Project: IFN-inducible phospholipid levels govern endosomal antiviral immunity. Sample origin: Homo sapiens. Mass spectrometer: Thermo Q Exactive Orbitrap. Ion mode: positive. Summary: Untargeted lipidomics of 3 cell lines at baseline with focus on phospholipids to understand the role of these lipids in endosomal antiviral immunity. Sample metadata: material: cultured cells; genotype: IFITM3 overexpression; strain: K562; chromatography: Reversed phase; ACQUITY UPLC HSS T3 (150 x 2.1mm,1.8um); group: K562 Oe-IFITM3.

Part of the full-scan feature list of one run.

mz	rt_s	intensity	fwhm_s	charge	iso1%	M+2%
255.1593	302	2.4e4	6	-	-	-
500.3716	302	2.0e4	5	-	-	-
542.3248	302	1.7e4	4	-	-	-
496.9006	302	8.1e3	6	-	-	-
141.0913	302	8.0e3	28	-	-	-
140.0683	302	7.6e3	92	-	-	-
210.1967	302	6.2e3	26	-	-	-
396.3322	302	6.8e4	4	-	-	-
311.2218	302	4.4e4	4	-	-	-
328.2484	302	3.4e4	4	-	-	-
398.3266	302	1.6e4	4	-	-	-
242.2844	302	1.5e4	35	-	-	-
314.2693	302	7.2e3	24	-	-	-
168.1133	302	6.6e3	20	-	-	-
159.9701	302	6.4e3	13	-	-	-
414.2956	302	6.2e3	8	-	-	-
362.9573	304	7.4e3	29	-	-	-
155.1004	304	6.1e3	11	-	-	-
674.5050	304	1.1e4	22	-	-	-
718.5312	304	8.0e3	17	-	-	-
168.1578	304	7.0e3	101	-	-	-
127.1280	306	9.4e3	9	-	-	-
183.1941	306	8.5e3	33	-	-	-
196.1811	306	6.2e3	77	-	-	-
176.1395	306	3.3e4	370	-	-	-
444.3321	306	2.6e4	5	-	-	-
181.0331	306	8.2e3	170	-	-	-
165.1388	306	6.2e3	13	-	-	-
204.9399	307	8.7e3	147	-	-	-
227.2116	307	6.4e3	15	-	-	-
195.1857	308	5.8e4	539	-	-	-
335.2793	308	4.2e4	5	-	-	-
352.3059	308	4.1e4	5	-	-	-
393.3324	308	2.7e4	4	-	-	-
628.9587	308	9.4e3	13	-	-	-
813.5664	308	8.2e3	9	-	-	-
719.5054	308	7.8e3	14	-	-	-
223.1540	308	7.4e3	6	-	-	-
142.1446	308	7.4e3	59	-	-	-
644.9328	308	7.2e3	7	-	-	-
